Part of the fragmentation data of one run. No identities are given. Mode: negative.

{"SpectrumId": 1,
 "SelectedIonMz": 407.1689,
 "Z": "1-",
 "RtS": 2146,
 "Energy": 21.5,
 "moz": [366.018,266.993,173.831,112.984,71.068,71.064,68.994],
 "abundance": [3,3,3,100,7,7,6]}

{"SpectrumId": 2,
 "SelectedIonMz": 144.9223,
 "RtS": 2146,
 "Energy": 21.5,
 "moz": [127.039,115.919,101.059,100.932,99.080,83.049,77.100,52.064],
 "abundance": [4,100,48,37,30,44,5,4]}

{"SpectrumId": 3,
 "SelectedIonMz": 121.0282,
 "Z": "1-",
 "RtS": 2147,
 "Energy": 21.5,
 "moz": [121.028,94.029,85.739,79.561,70.545,70.541,61.412],
 "abundance": [100,4,2,2,16,4,2]}

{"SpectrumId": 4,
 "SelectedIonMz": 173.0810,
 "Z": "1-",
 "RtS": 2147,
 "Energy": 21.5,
 "moz": [173.081,156.894,155.886,155.034,129.878,129.091,129.054,127.111,112.984,112.083,111.080,78.957,78.953,76.957,59.012],
 "abundance": [100,4,3,2,3,5,4,3,10,4,56,2,5,4,6]}

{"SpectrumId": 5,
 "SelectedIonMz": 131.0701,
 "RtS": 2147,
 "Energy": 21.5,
 "moz": [131.070,113.925,99.924,87.044,85.064,76.912],
 "abundance": [100,27,16,90,37,14]}

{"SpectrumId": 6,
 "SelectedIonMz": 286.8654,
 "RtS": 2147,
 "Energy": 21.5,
 "moz": [255.876,254.875,234.818,160.888,112.984],
 "abundance": [5,100,4,12,14]}

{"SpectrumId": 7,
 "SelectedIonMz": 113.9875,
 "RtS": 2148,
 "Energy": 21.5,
 "moz": [113.988,97.930,88.910,70.028,69.998,68.994,61.047,59.049,57.994,57.033],
 "abundance": [19,1,1,2,84,100,1,7,1,3]}

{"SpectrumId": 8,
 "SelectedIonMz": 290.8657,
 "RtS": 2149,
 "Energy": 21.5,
 "moz": [290.867,284.161,258.876,258.848,258.835,164.888,141.128,112.984,100.052],
 "abundance": [3,2,100,3,2,10,2,2,1]}

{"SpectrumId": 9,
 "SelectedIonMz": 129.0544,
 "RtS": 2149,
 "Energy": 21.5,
 "moz": [126.979,101.023,85.028,61.987],
 "abundance": [17,36,100,27]}

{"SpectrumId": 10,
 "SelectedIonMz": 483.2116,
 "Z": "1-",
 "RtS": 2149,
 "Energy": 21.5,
 "moz": [337.967,213.157,158.974,115.919,112.984,103.089,100.932,89.976],
 "abundance": [14,13,100,42,49,11,32,12]}

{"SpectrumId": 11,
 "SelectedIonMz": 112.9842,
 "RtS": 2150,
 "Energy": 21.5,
 "moz": [112.984,68.994,59.049],
 "abundance": [10,100,3]}

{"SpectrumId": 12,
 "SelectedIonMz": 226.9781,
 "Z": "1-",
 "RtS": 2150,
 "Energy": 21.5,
 "moz": [158.975,112.984,68.994],
 "abundance": [1,100,8]}

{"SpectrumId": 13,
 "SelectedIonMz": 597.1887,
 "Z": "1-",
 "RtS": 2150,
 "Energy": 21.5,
 "moz": [352.865,158.974,134.819,115.919,112.984,105.847,100.932,63.009],
 "abundance": [2,100,2,46,14,3,18,2]}

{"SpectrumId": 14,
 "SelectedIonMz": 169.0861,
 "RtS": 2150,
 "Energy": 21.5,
 "moz": [169.086,148.969,147.071,141.091,134.893,125.096,125.060,97.064,71.049],
 "abundance": [36,3,3,4,3,100,10,7,9]}

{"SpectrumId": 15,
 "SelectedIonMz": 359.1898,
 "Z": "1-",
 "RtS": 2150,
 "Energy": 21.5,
 "moz": [295.181,233.165,112.984,78.004],
 "abundance": [32,100,36,17]}

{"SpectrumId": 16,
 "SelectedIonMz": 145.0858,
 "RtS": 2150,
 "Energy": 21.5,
 "moz": [145.086,127.039,116.927,116.919,115.919,101.932,101.059,100.932,99.924,99.080,83.049,69.090,66.019],
 "abundance": [36,7,8,15,100,6,54,40,8,28,45,5,4]}

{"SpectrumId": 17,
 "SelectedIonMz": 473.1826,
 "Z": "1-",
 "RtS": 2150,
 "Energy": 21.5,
 "moz": [469.934,311.755,303.892,123.896,112.984,71.018,71.014,68.994],
 "abundance": [3,3,3,3,100,13,6,7]}

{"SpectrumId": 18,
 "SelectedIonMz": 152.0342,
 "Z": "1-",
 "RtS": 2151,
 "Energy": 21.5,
 "moz": [152.034,122.036,109.028,108.044,78.957,70.912],
 "abundance": [100,5,5,5,5,15]}

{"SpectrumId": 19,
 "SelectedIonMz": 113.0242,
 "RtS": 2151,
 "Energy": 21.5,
 "moz": [68.994,59.049,57.033],
 "abundance": [100,2,1]}

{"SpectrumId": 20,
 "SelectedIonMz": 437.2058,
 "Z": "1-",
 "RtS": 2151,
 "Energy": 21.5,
 "moz": [112.984,68.994],
 "abundance": [100,9]}

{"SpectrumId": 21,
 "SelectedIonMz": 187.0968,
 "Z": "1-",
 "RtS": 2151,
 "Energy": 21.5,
 "moz": [187.097,169.087,159.893,158.892,143.898,143.106,142.897,141.127,129.054,126.099,125.096,125.060,116.927,115.919,112.984,100.984,99.924,97.065,75.060,73.014],
 "abundance": [100,2,22,16,14,2,11,1,1,3,46,2,1,1,1,1,4,1,1,1]}

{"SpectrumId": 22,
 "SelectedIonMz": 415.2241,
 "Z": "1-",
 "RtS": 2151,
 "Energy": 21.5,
 "moz": [173.513,115.620,97.961,92.054,69.409,65.257,54.835,52.379],
 "abundance": [6,8,6,7,100,7,6,7]}

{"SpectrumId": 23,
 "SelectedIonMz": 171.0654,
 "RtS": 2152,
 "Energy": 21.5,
 "moz": [171.065,127.111,127.075,112.984,109.064,102.956,78.966,76.956,76.066,74.960],
 "abundance": [58,15,96,100,11,12,7,68,7,41]}

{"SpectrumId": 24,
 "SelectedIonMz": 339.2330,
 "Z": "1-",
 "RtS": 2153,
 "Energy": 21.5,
 "moz": [339.233,163.112],
 "abundance": [100,4]}

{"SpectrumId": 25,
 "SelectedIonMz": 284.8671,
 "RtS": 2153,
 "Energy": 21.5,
 "moz": [284.867,252.877,158.889,112.984,73.073,70.884],
 "abundance": [6,100,8,13,2,2]}

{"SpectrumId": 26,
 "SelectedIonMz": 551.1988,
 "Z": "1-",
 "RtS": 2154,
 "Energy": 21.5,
 "moz": [112.984,68.994],
 "abundance": [100,11]}

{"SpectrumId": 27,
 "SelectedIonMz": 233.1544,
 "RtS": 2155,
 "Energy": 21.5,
 "moz": [233.153,201.940,201.863,200.939,200.863,189.941,188.942,187.933,183.091,176.940,159.893,159.065,158.892,158.883,157.884,138.999,120.080,117.928,116.919,112.984,71.104,59.928],
 "abundance": [100,28,2,26,4,1,5,1,1,2,8,2,3,5,7,22,1,1,1,8,3,1]}

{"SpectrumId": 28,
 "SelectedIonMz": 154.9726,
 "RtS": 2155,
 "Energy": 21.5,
 "moz": [154.973,112.984,111.080,111.044,101.037,83.049,68.994,60.986,58.990],
 "abundance": [3,100,2,3,2,1,18,31,11]}

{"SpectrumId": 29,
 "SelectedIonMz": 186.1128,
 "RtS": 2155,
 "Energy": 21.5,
 "moz": [186.113,158.892,143.071,142.897,142.095,125.096,120.875,115.919,112.984,99.924,95.036],
 "abundance": [100,22,2,14,2,58,2,2,3,2,1]}

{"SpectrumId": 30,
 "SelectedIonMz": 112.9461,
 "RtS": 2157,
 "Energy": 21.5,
 "moz": [68.994,59.049],
 "abundance": [100,2]}

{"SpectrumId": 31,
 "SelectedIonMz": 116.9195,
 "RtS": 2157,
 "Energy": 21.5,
 "moz": [100.924,99.924,99.007,73.028,71.049,59.012],
 "abundance": [9,100,7,55,7,5]}

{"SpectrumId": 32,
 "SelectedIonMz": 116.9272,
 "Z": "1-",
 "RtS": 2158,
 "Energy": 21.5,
 "moz": [116.927,100.925,99.924,99.008,73.028,71.049,59.012],
 "abundance": [100,1,10,1,6,1,1]}

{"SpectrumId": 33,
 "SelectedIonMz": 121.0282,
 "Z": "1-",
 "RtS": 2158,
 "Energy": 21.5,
 "moz": [121.028,112.605,97.266,94.028,70.811],
 "abundance": [100,3,2,3,14]}

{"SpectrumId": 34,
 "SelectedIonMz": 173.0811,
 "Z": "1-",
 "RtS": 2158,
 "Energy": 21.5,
 "moz": [173.081,156.894,155.886,155.069,129.091,129.054,127.112,116.907,112.984,111.080,99.924,84.959,78.953,76.957,71.105,59.012],
 "abundance": [100,4,4,2,4,5,3,2,9,61,2,2,3,3,2,6]}

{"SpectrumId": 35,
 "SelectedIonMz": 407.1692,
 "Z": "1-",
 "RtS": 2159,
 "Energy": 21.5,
 "moz": [359.754,112.984,68.994],
 "abundance": [3,100,5]}

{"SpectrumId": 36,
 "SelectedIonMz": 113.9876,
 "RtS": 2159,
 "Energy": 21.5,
 "moz": [113.988,97.930,80.080,69.998,68.994,59.049,57.033,54.918],
 "abundance": [16,1,1,84,100,4,3,1]}

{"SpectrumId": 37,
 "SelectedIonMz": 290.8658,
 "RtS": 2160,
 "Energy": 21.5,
 "moz": [290.866,258.876,164.888,143.106,125.838,112.984],
 "abundance": [2,100,10,1,1,3]}

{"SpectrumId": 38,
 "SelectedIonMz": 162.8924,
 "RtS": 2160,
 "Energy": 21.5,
 "moz": [162.893,119.049,118.991,83.019],
 "abundance": [100,5,2,1]}

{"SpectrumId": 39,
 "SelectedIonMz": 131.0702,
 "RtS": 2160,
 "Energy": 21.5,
 "moz": [131.070,113.924,87.044,85.064],
 "abundance": [73,23,100,32]}

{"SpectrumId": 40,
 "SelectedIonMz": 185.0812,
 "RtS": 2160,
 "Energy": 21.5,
 "moz": [185.081,167.071,156.894,141.091,141.001,140.899,125.096,123.080,113.059,108.029,97.064],
 "abundance": [40,3,100,51,4,77,21,11,6,4,4]}

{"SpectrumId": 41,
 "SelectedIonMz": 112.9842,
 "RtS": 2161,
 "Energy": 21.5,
 "moz": [112.984,68.994,59.049],
 "abundance": [9,100,2]}

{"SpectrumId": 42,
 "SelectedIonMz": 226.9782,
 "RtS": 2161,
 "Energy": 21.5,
 "moz": [112.984,68.994],
 "abundance": [100,8]}

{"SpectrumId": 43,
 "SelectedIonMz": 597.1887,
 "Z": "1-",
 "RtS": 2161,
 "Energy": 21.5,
 "moz": [477.048,436.785,333.978,256.946,192.044,158.974,158.908,156.955,115.919,112.984,100.932],
 "abundance": [2,2,3,3,2,100,2,2,43,13,19]}

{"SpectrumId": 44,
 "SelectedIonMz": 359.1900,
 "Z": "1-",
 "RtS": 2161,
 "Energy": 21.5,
 "moz": [295.181,233.166,178.814,151.869,112.984],
 "abundance": [26,100,21,23,44]}

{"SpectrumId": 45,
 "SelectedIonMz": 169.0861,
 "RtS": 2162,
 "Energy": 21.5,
 "moz": [169.086,141.092,126.100,125.096,125.059,110.085,97.064,81.033,71.049,71.001],
 "abundance": [46,3,3,100,9,3,7,3,9,17]}

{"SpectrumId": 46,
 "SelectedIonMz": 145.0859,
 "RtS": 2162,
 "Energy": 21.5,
 "moz": [145.086,127.039,116.919,115.919,101.932,101.059,100.932,99.924,99.080,99.044,83.049,81.896,75.906],
 "abundance": [38,6,8,100,5,46,35,7,19,5,53,5,5]}

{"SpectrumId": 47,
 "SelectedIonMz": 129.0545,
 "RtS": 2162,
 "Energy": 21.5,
 "moz": [129.054,101.023,85.028,61.987],
 "abundance": [47,50,100,27]}

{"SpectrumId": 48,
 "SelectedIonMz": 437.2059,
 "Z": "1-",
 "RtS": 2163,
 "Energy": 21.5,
 "moz": [112.984,70.629,70.625,68.994],
 "abundance": [100,2,2,9]}

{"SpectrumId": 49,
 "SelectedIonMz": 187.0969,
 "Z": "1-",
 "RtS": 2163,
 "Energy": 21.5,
 "moz": [187.097,169.086,159.893,158.892,143.898,143.107,143.070,142.897,141.127,126.099,125.096,116.927,115.919,100.932,99.924,69.011,51.041],
 "abundance": [100,2,25,18,15,2,2,10,1,3,49,2,2,2,4,1,1]}

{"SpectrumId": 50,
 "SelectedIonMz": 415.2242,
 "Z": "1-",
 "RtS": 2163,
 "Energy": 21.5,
 "moz": [271.982,212.912,112.984,58.011],
 "abundance": [84,100,88,72]}

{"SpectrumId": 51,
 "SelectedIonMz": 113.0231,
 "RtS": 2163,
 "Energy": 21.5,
 "moz": [68.994,59.049],
 "abundance": [100,2]}

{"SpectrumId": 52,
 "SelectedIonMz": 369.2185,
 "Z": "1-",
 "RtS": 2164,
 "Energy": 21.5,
 "moz": [357.224,295.182,252.846,233.165,232.986,131.111,112.984,80.925,64.893,61.979,57.894],
 "abundance": [5,100,4,72,32,4,8,4,4,4,4]}

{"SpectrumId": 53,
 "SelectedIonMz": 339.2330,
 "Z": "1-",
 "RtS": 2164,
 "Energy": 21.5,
 "moz": [339.233,163.111],
 "abundance": [100,4]}

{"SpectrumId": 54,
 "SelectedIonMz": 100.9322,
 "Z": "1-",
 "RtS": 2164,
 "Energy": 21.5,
 "moz": [100.932,67.088,64.065,57.033],
 "abundance": [100,3,3,4]}

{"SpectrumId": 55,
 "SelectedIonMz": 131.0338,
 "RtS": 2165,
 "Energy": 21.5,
 "moz": [131.033,113.925,113.023,87.044,85.064],
 "abundance": [43,23,24,100,47]}

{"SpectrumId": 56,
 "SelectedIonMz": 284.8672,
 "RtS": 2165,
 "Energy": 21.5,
 "moz": [284.867,252.877,251.309,236.040,231.887,212.992,158.890,150.096,112.984,70.050],
 "abundance": [3,100,2,2,2,2,10,2,11,21]}

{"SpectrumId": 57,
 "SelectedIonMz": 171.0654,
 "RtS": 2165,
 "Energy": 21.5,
 "moz": [171.065,127.111,127.075,112.984,109.064,102.955,99.080,85.911,82.106,76.956,74.960,68.994],
 "abundance": [59,10,85,100,10,11,9,7,9,47,33,14]}

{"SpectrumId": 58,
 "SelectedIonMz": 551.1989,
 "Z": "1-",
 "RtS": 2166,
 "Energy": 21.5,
 "moz": [112.984,68.994],
 "abundance": [100,10]}

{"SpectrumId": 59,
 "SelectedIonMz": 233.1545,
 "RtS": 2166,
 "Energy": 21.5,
 "moz": [233.153,201.940,201.864,200.939,200.866,188.942,187.933,176.942,175.890,159.893,159.065,158.892,158.884,157.884,138.999,137.003,116.919,112.984,97.064,83.049,83.044,52.994],
 "abundance": [100,25,3,29,2,7,1,1,1,9,2,6,4,7,18,2,1,7,2,2,1,1]}

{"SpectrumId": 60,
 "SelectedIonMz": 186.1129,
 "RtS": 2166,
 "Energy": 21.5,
 "moz": [186.113,169.086,158.892,142.897,125.096,116.950,112.984,71.103],
 "abundance": [100,2,24,15,67,2,2,8]}

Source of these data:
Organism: Solanum lycopersicum
Mass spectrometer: Thermo Q Exactive Plus Orbitrap
Sample: extract: isopropanol/chloroform/methanol lipid extraction; strain: Moneymaker; material: roots; method: C30 reversed phase, negative mode; treatment: control (no waterlogging); chromatography: Reversed phase; Thermo Accucore C30 (150 x 2.1mm,2.6um)
Title: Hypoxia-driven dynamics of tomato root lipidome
